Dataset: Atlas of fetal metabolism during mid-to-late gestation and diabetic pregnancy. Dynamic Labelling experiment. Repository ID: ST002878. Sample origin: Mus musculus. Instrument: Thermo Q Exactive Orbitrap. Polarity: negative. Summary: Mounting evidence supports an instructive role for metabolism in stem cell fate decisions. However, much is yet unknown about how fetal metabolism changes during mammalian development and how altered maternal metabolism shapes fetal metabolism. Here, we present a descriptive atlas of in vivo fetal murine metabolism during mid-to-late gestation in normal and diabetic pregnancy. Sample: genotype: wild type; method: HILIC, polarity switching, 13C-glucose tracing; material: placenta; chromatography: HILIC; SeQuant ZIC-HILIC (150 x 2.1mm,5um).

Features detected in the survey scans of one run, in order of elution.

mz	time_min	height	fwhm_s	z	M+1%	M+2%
283.1320	4.84	2.6e4	25	-	-	-
170.0807	4.84	2.6e4	63	-	-	-
172.0962	4.84	2.4e4	68	-	-	-
265.0771	4.84	2.4e4	28	-	-	-
199.0961	4.84	2.4e4	87	-	-	-
150.0213	4.84	2.4e4	22	-	-	-
319.1494	4.84	2.3e4	16	-	-	-
242.1135	4.84	2.0e4	31	-	-	-
96.9833	4.84	1.8e4	133	-	-	-
205.0814	4.89	2.0e5	28	-	-	-
103.0385	4.89	1.1e5	34	-	-	-
433.1917	4.89	9.5e4	28	-	-	-
240.0451	4.89	7.4e4	37	-	-	-
284.0350	4.89	4.9e4	37	-	-	-
401.1133	4.89	4.7e4	34	-	-	-
201.0865	4.89	4.6e4	22	-	-	-
512.1834	4.89	3.4e4	19	-	-	-
132.0285	4.89	3.2e4	35	-	-	-
752.3489	4.89	2.7e4	28	-	-	-
173.0441	4.89	2.4e4	94	-	-	-
306.0751	4.89	2.4e4	77	-	-	-
312.0900	4.89	2.3e4	31	-	-	-
195.0495	4.89	1.8e4	34	-	-	-
869.4270	4.89	1.8e4	22	-	-	-
215.0546	4.89	1.7e4	80	-	-	-
94.9759	4.89	1.6e4	68	-	-	-
216.0866	4.89	1.4e4	48	-	-	-
108.0278	4.94	9.3e4	19	-	-	-
373.0976	4.94	4.1e4	28	-	-	-
417.0873	4.94	3.8e4	28	-	-	-
338.1077	4.94	3.4e4	31	-	-	-
256.0192	4.94	3.3e4	19	-	-	-
263.0567	4.94	2.9e4	12	-	-	-
196.0552	4.94	2.2e4	34	-	-	-
161.0551	4.94	2.2e4	19	-	-	-
307.0829	4.94	2.1e4	16	-	-	-
534.1653	4.94	2.0e4	12	-	-	-
238.0086	4.94	1.7e4	19	-	-	-
188.9804	4.94	1.7e4	16	-	-	-
215.1386	4.94	1.3e4	12	-	-	-
208.0963	4.94	1.1e4	29	-	-	-
119.0333	4.99	7.0e4	32	-	-	-
241.0928	4.99	5.5e4	29	-	-	-
343.1128	4.99	4.9e4	25	-	-	-
202.0819	4.99	3.6e4	45	-	-	-
302.0535	4.99	3.4e4	16	-	-	-
213.0761	4.99	1.7e4	146	-	-	-
277.1830	4.99	1.5e4	39	-	-	-
282.1194	4.99	1.3e4	13	-	-	-
254.0327	5.05	1.2e5	19	-	-	-
226.0376	5.05	1.1e5	49	-	-	-
390.1863	5.05	5.8e4	13	-	-	-
92.0490	5.05	3.7e4	22	-	-	-
262.0273	5.05	3.6e4	53	-	-	-
321.9904	5.05	2.9e4	19	-	-	-
126.0544	5.05	2.4e4	28	-	-	-
337.9634	5.05	1.9e4	16	-	-	-
376.1166	5.05	1.8e4	19	-	-	-
177.0389	5.05	1.7e4	25	-	-	-
122.0232	5.05	1.3e4	16	-	-	-
336.0315	5.05	1.3e4	16	-	-	-
151.0497	5.05	1.1e4	16	-	-	-
296.2579	5.05	1.1e4	40	-	-	-
110.0596	5.10	1.4e5	26	-	-	-
131.0446	5.10	1.1e5	32	-	-	-
140.9765	5.10	1.0e5	36	-	-	-
212.0220	5.10	7.5e4	16	-	-	-
162.9588	5.10	7.4e4	23	-	-	-
222.0968	5.10	7.1e4	26	-	-	-
176.0312	5.10	5.0e4	22	-	-	-
153.0274	5.10	3.3e4	22	-	-	-
131.0332	5.10	3.3e4	39	-	-	-
211.0380	5.10	3.1e4	23	-	-	-
216.0238	5.10	2.7e4	13	-	-	-
252.0646	5.10	2.2e4	22	-	-	-
446.0951	5.10	1.7e4	30	-	-	-
175.0233	5.10	1.6e4	26	-	-	-
189.0390	5.10	1.6e4	16	-	-	-
278.0873	5.10	1.2e4	22	-	-	-
244.9045	5.15	1.6e5	26	-	-	-
188.9378	5.15	9.2e4	26	-	-	-
310.8762	5.15	8.1e4	20	-	-	-
228.9304	5.15	7.0e4	20	-	-	-
432.8135	5.15	4.9e4	20	-	-	-
292.1655	5.15	4.8e4	26	-	-	-
223.0268	5.15	4.6e4	29	-	-	-
350.8684	5.15	4.0e4	20	-	-	-
457.1542	5.15	3.9e4	32	-	-	-
185.0414	5.15	3.4e4	26	-	-	-
416.8398	5.15	2.9e4	16	-	-	-
231.9979	5.15	2.8e4	16	-	-	-
206.9484	5.15	2.7e4	26	-	-	-
169.0005	5.15	2.6e4	20	-	-	-
297.9697	5.15	2.2e4	13	-	-	-
192.0053	5.15	2.1e4	16	-	-	-
327.1281	5.15	2.0e4	13	-	-	-
293.8974	5.15	1.9e4	16	-	-	-
327.9834	5.15	1.9e4	20	-	-	-
132.9218	5.15	1.7e4	22	-	-	-
393.9547	5.15	1.7e4	16	-	-	-
203.0093	5.15	1.5e4	19	-	-	-
94.0283	5.15	1.0e4	19	-	-	-
122.9659	5.20	1.7e5	36	-	-	-
270.0641	5.20	1.6e5	26	1	9	-
326.8500	5.20	1.1e5	26	-	-	-
166.0164	5.20	1.0e5	45	-	-	-
178.9324	5.20	6.4e4	30	-	-	-
366.8420	5.20	5.8e4	23	-	-	-
448.7876	5.20	4.6e4	26	-	-	-
139.0417	5.20	3.0e4	17	-	-	-
280.1390	5.20	2.9e4	16	-	-	-
337.1601	5.20	2.9e4	13	-	-	-
253.9049	5.20	2.5e4	23	-	-	-
488.7799	5.20	2.4e4	16	-	-	-
409.9290	5.20	2.1e4	20	-	-	-
375.8425	5.20	2.1e4	16	-	-	-
264.0589	5.20	1.8e4	16	-	-	-
570.7253	5.20	1.5e4	17	-	-	-
97.0279	5.20	1.2e4	22	-	-	-
140.0336	5.20	1.1e4	26	-	-	-
302.1343	5.20	1.1e4	19	-	-	-
554.7509	5.20	1.1e4	13	-	-	-
125.8988	5.20	1.1e4	33	-	-	-
246.9027	5.20	1.0e4	13	-	-	-
97.0392	5.20	9.6e3	26	-	-	-
153.0290	5.26	2.1e5	23	1	7	-
172.9563	5.26	1.3e5	23	-	-	-
154.9457	5.26	6.8e4	26	-	-	-
455.0953	5.26	2.9e4	22	-	-	-
127.0385	5.26	2.8e4	48	-	-	-
166.0463	5.26	2.7e4	93	-	-	-
184.9661	5.26	2.6e4	42	-	-	-
183.0397	5.26	2.2e4	17	-	-	-
187.9327	5.26	2.2e4	26	-	-	-
309.8712	5.26	2.1e4	20	-	-	-
255.1315	5.26	1.9e4	41	-	-	-
166.9558	5.26	1.8e4	29	-	-	-
328.8478	5.26	1.8e4	16	-	-	-
280.0328	5.26	1.7e4	13	-	-	-
283.0673	5.26	1.6e4	17	-	-	-
126.9034	5.26	1.6e4	68	-	-	-
202.1181	5.26	1.6e4	26	-	-	-
156.0108	5.26	1.5e4	74	-	-	-
260.1276	5.26	1.3e4	23	-	-	-
177.0905	5.26	1.2e4	46	-	-	-
287.9913	5.26	1.2e4	20	-	-	-
391.5695	5.31	2.0e5	20	2	27	-
784.1467	5.31	1.7e5	17	1	34	-
260.8785	5.31	1.6e5	26	-	-	-
382.8161	5.31	7.1e4	26	-	-	-
398.7898	5.31	5.1e4	23	-	-	-
265.0430	5.31	4.7e4	23	-	-	-
116.0745	5.31	4.3e4	20	-	-	-
133.0125	5.31	4.3e4	43	-	-	-
114.0181	5.31	4.2e4	169	-	-	-
464.7613	5.31	4.1e4	23	-	-	-
269.8789	5.31	3.8e4	26	-	-	-
255.0874	5.31	3.8e4	17	-	-	-
206.9100	5.31	2.7e4	33	-	-	-
528.0514	5.31	2.7e4	16	-	-	-
262.8768	5.31	2.4e4	23	-	-	-
504.7537	5.31	2.2e4	20	-	-	-
344.8215	5.31	1.9e4	20	-	-	-
199.0365	5.31	1.5e4	20	-	-	-
586.6990	5.31	1.3e4	17	-	-	-
224.0815	5.31	1.1e4	26	-	-	-
272.9427	5.37	1.2e5	13	-	-	-
270.9447	5.37	1.1e5	13	-	-	-
300.0075	5.37	1.1e5	13	-	-	-
302.0054	5.37	1.1e5	13	-	-	-
342.8237	5.37	1.1e5	23	-	-	-
276.8524	5.37	9.4e4	23	-	-	-
252.9341	5.37	8.8e4	13	-	-	-
254.9320	5.37	8.2e4	13	-	-	-
103.0021	5.37	7.6e4	30	-	-	-
222.8839	5.37	6.3e4	30	-	-	-
163.0232	5.37	5.9e4	27	-	-	-
142.9156	5.37	5.8e4	13	-	-	-
358.7976	5.37	5.3e4	20	-	-	-
258.1811	5.37	4.9e4	24	-	-	-
281.0169	5.37	3.2e4	20	-	-	-
285.8528	5.37	3.0e4	17	3	79	-
414.7639	5.37	2.3e4	13	-	-	-
325.8450	5.37	2.0e4	20	-	-	-
278.8511	5.37	1.7e4	17	-	-	-
194.9066	5.37	1.4e4	13	-	-	-
343.9569	5.37	1.2e4	20	-	-	-
162.9061	5.37	1.0e4	23	-	-	-
229.0704	5.37	1.0e4	23	-	-	-
150.0405	5.43	1.9e5	20	-	-	-
277.0850	5.43	6.0e4	33	-	-	-
143.0446	5.43	3.4e4	27	-	-	-
292.8264	5.43	2.5e4	20	-	-	-
140.9380	5.43	2.5e4	30	-	-	-
165.0753	5.43	2.2e4	14	-	-	-
187.9965	5.43	2.0e4	20	-	-	-
172.0226	5.43	1.6e4	14	-	-	-
168.0803	5.43	1.5e4	17	-	-	-
231.0198	5.43	1.4e4	30	-	-	-
128.0701	5.49	1.2e5	23	-	-	-
258.0138	5.49	7.9e4	14	-	-	-
278.8442	5.49	4.4e4	14	-	-	-
214.1071	5.49	3.9e4	27	-	-	-
174.1120	5.49	3.9e4	30	-	-	-
273.9878	5.49	3.5e4	14	-	-	-
161.9559	5.49	1.9e4	33	-	-	-
137.0342	5.49	1.5e4	20	-	-	-
115.0497	5.49	1.1e4	14	-	-	-
163.0384	5.54	1.7e5	13	-	-	-
267.0722	5.54	1.1e5	17	-	-	-
203.0811	5.54	1.1e5	23	-	-	-
164.0371	5.54	9.2e4	13	-	-	-
119.0486	5.54	7.4e4	13	-	-	-
164.0701	5.54	7.4e4	13	-	-	-
275.9798	5.54	6.7e4	13	-	-	-
232.9233	5.54	6.1e4	30	-	-	-
348.0853	5.54	6.0e4	14	-	-	-
194.0668	5.54	5.3e4	23	-	-	-
269.0534	5.54	4.6e4	17	-	-	-
233.0764	5.54	3.6e4	24	-	-	-
242.0396	5.54	2.9e4	14	-	-	-
181.0619	5.54	2.1e4	13	-	-	-
244.9681	5.54	2.0e4	13	-	-	-
164.0563	5.54	1.5e4	13	-	-	-
139.0319	5.54	1.3e4	14	-	-	-
174.0392	5.60	1.7e5	30	-	-	-
238.0238	5.60	1.6e5	13	-	-	-
255.9952	5.60	1.1e5	13	-	-	-
189.0016	5.60	1.1e5	20	-	-	-
154.0163	5.60	8.4e4	13	-	-	-
135.0434	5.60	4.7e4	45	-	-	-
152.9942	5.60	3.0e4	27	-	-	-
304.0326	5.60	2.8e4	13	-	-	-
269.2110	5.60	1.8e4	143	-	-	-
355.1229	5.60	1.5e4	23	-	-	-
124.0136	5.65	1.8e5	13	-	-	-
204.9754	5.65	1.6e5	17	-	-	-
224.9782	5.65	1.5e5	13	-	-	-
187.1072	5.65	1.4e5	17	-	-	-
245.1129	5.65	8.9e4	33	-	-	-
191.0546	5.65	6.0e4	13	-	-	-
166.0117	5.65	4.8e4	17	-	-	-
211.0821	5.65	3.4e4	20	-	-	-
148.9509	5.65	2.0e4	143	-	-	-
100.0025	5.65	1.5e4	62	-	-	-
295.0827	5.71	1.9e5	13	-	-	-
226.0110	5.71	1.9e5	17	-	-	-
96.9206	5.71	1.7e5	13	-	-	-
113.9503	5.71	1.7e5	20	-	-	-
117.0177	5.71	1.4e5	20	-	-	-
167.0268	5.71	1.4e5	13	-	-	-
318.0595	5.71	1.2e5	13	-	-	-
192.9870	5.71	1.2e5	13	-	-	-
184.8300	5.71	1.1e5	13	-	-	-
98.9653	5.71	9.4e4	17	-	-	-
112.9864	5.71	9.2e4	58	-	-	-
208.9610	5.71	8.1e4	13	-	-	-
228.0077	5.71	6.7e4	17	-	-	-
167.0290	5.71	6.0e4	13	-	-	-
136.8901	5.71	4.6e4	20	-	-	-
239.9855	5.71	4.3e4	20	-	-	-
159.0759	5.71	3.3e4	17	-	-	-
248.9559	5.71	3.1e4	13	-	-	-
136.8615	5.71	2.8e4	20	-	-	-
232.0925	5.71	2.6e4	49	-	-	-
144.0286	5.71	2.5e4	46	-	-	-
201.1230	5.71	2.4e4	20	-	-	-
298.0224	5.71	2.2e4	16	-	-	-
102.0181	5.76	1.7e5	19	-	-	-
172.8800	5.76	1.0e5	20	-	-	-
74.9604	5.76	7.9e4	20	-	-	-
150.8850	5.76	7.8e4	13	-	-	-
187.0363	5.76	7.7e4	13	-	-	-
132.8662	5.76	7.7e4	26	-	-	-
191.0658	5.76	6.7e4	16	-	-	-
136.9210	5.76	6.4e4	20	-	-	-
115.9471	5.76	5.5e4	17	-	-	-
134.8633	5.76	4.7e4	26	-	-	-
417.1778	5.76	4.4e4	20	-	-	-
224.0114	5.76	4.2e4	20	-	-	-
332.1235	5.76	3.6e4	16	-	-	-
161.0074	5.76	3.6e4	19	-	-	-
197.0916	5.76	3.5e4	27	-	-	-
76.9574	5.76	2.8e4	20	-	-	-
259.0583	5.76	2.5e4	17	-	-	-
158.9030	5.76	1.9e4	17	-	-	-
294.1778	5.76	1.3e4	16	-	-	-
134.9240	5.82	2.1e5	23	-	-	-
294.8179	5.82	1.3e5	16	-	-	-
282.9978	5.82	1.0e5	13	-	-	-
310.7924	5.82	9.9e4	19	-	-	-
212.8727	5.82	9.3e4	10	-	-	-
228.8465	5.82	7.8e4	10	-	-	-
260.8784	5.87	1.5e5	18	-	-	-
342.8236	5.87	1.1e5	15	-	-	-
122.9659	5.87	1.0e5	25	-	-	-
200.9403	5.87	9.9e4	24	-	-	-
320.0387	5.87	8.8e4	16	-	-	-
140.9769	5.87	7.0e4	30	-	-	-
398.7898	5.87	6.1e4	13	-	-	-
383.1125	5.87	4.2e4	13	-	-	-
269.8790	5.87	2.6e4	13	-	-	-
144.0048	5.87	2.5e4	16	-	-	-
74.9892	5.87	1.5e4	62	-	-	-
414.7638	5.92	1.1e5	15	-	-	-
285.8527	5.92	9.2e4	24	-	-	-
278.8504	5.92	8.1e4	21	-	-	-
222.0192	5.92	6.8e4	27	-	-	-
144.0650	5.92	6.1e4	25	-	-	-
376.7693	5.92	6.1e4	21	-	-	-
360.7957	5.92	5.9e4	21	-	-	-
320.8418	5.92	4.2e4	15	-	-	-
195.0732	5.92	3.9e4	13	-	-	-
202.0819	5.92	3.4e4	13	-	-	-
303.8245	5.92	3.4e4	15	-	-	-
166.0601	5.92	3.1e4	13	-	-	-
198.9904	5.92	3.0e4	13	-	-	-
227.1022	5.92	2.6e4	92	-	-	-
357.1401	5.92	2.3e4	16	-	-	-
211.0474	5.97	1.6e5	15	-	-	-
209.0286	5.97	1.5e5	17	-	-	-
131.0809	5.97	8.7e4	12	-	-	-
140.9379	5.97	5.3e4	24	-	-	-
194.9066	5.97	5.0e4	21	-	-	-
148.0500	5.97	4.6e4	101	-	-	-
498.7847	5.97	4.0e4	15	-	-	-
258.0275	5.97	3.9e4	15	-	-	-
234.0606	5.97	3.7e4	15	-	-	-
404.0551	5.97	2.9e4	12	-	-	-
132.0650	5.97	2.5e4	30	-	-	-
242.0325	6.03	1.1e5	15	-	-	-
123.0046	6.03	8.1e4	18	-	-	-
344.8990	6.03	8.0e4	17	-	-	-
287.9282	6.03	7.7e4	18	-	-	-
196.0727	6.03	7.6e4	18	-	-	-
262.9538	6.03	7.2e4	14	-	-	-
416.8392	6.03	6.9e4	17	-	-	-
206.0290	6.03	6.1e4	15	-	-	-
178.9324	6.03	5.5e4	21	-	-	-
161.9556	6.03	5.4e4	24	-	-	-
161.0552	6.03	5.4e4	12	-	-	-
72.9916	6.03	4.9e4	18	-	-	-
174.9554	6.03	4.7e4	12	-	-	-
203.9068	6.03	3.6e4	18	-	-	-
88.0025	6.03	3.6e4	15	-	-	-
343.1128	6.03	3.5e4	12	-	-	-
219.8807	6.03	2.8e4	12	-	-	-
278.9278	6.07	2.0e5	18	-	-	-
185.0052	6.07	1.8e5	20	-	-	-
97.0255	6.07	1.6e5	18	-	-	-
181.0466	6.07	1.6e5	17	-	-	-
362.9484	6.07	1.4e5	18	-	-	-
222.9610	6.07	1.4e5	20	-	-	-
144.9738	6.07	1.0e5	38	-	-	-
378.8445	6.07	1.0e5	18	-	-	-
178.9710	6.07	8.5e4	18	-	-	-
280.1025	6.07	7.9e4	14	-	-	-
198.1095	6.07	7.8e4	17	-	-	-
150.0156	6.07	7.5e4	18	-	-	-
327.1578	6.07	7.3e4	18	-	-	-
362.8708	6.07	5.0e4	14	-	-	-
360.9692	6.07	4.7e4	11	-	-	-
380.0110	6.07	4.7e4	11	-	-	-
418.9146	6.07	4.6e4	11	-	-	-
137.0567	6.07	4.1e4	11	-	-	-
330.0594	6.07	3.7e4	15	-	-	-
266.0094	6.07	3.6e4	30	-	-	-
262.9154	6.07	3.6e4	14	-	-	-
322.0060	6.07	3.5e4	11	-	-	-
514.7581	6.07	3.3e4	15	-	-	-
294.9014	6.12	2.0e5	18	-	-	-
240.9718	6.12	2.0e5	20	-	-	-
155.0098	6.12	1.9e5	20	-	-	-
203.1022	6.12	1.9e5	23	-	-	-
130.0493	6.12	1.8e5	20	-	-	-
119.0333	6.12	1.8e5	14	-	-	-
340.9664	6.12	1.7e5	14	-	-	-
362.0841	6.12	1.6e5	17	-	-	-
358.0296	6.12	1.5e5	23	-	-	-
220.0811	6.12	1.5e5	14	-	-	-
395.9851	6.12	1.4e5	23	-	-	-
183.0258	6.12	1.4e5	23	-	-	-
206.1018	6.12	1.4e5	20	-	-	-
116.0337	6.12	1.4e5	18	-	-	-
165.9895	6.12	1.3e5	18	-	-	-
204.0863	6.12	1.3e5	17	-	-	-
296.9770	6.12	1.3e5	17	-	-	-
320.0736	6.12	1.2e5	23	-	-	-
112.9994	6.12	1.2e5	17	-	-	-
139.0359	6.12	1.1e5	14	-	-	-
521.2086	6.12	1.1e5	11	-	-	-
423.2326	6.12	1.0e5	14	-	-	-
498.0163	6.12	1.0e5	14	-	-	-
285.5350	6.12	1.0e5	14	-	-	-
507.1571	6.12	9.6e4	11	-	-	-
457.9851	6.12	8.9e4	14	-	-	-
540.3472	6.12	8.9e4	11	-	-	-
330.0792	6.12	8.9e4	17	-	-	-
100.0388	6.12	8.5e4	23	-	-	-
610.0325	6.12	8.4e4	14	-	-	-
